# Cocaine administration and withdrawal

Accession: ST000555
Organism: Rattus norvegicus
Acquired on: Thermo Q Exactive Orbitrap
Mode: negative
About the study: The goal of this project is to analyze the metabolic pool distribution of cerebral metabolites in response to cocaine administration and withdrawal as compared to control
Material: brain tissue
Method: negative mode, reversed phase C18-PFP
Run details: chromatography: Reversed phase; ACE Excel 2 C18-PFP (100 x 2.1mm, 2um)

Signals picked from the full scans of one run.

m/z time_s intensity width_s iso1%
523.2 115 6.1e3 3 -
245.1 116 3.5e4 2 -
187.1 116 2.1e4 2 -
344.2 116 1.7e4 2 -
367.3 116 1.6e4 2 -
240.1 116 1.4e4 2 -
170.2 116 1.1e4 2 -
540.5 116 1.0e4 2 -
364.1 116 8.9e3 3 28
154.1 116 8.7e3 3 -
413.2 116 8.5e3 3 -
560.3 116 7.8e3 3 -
541.5 116 7.2e3 4 -
457.2 116 6.3e3 3 -
311.1 116 5.9e3 1 -
298.2 116 8.5e3 2 -
234.2 116 6.7e3 2 -
732.3 116 6.0e3 4 -
699.3 117 6.2e3 3 60
563.2 117 1.7e4 2 36
691.2 117 1.0e4 2 47
259.1 117 9.8e3 3 -
308.2 117 9.7e3 2 -
359.2 117 8.2e3 4 -
827.0 117 7.6e3 2 -
326.2 117 6.6e3 3 -
192.1 117 6.6e3 4 -
337.1 117 5.9e3 2 -
375.2 117 5.9e3 3 -
735.1 117 5.8e3 3 -
293.2 118 2.6e4 2 21
516.2 118 2.5e4 2 41
147.0 118 1.7e4 2 20
322.2 118 1.7e4 2 22
335.2 118 1.6e4 2 -
314.2 118 1.5e4 3 -
438.3 118 1.2e4 2 -
536.2 118 1.1e4 3 44
372.2 118 1.1e4 2 -
272.2 118 9.5e3 1 -
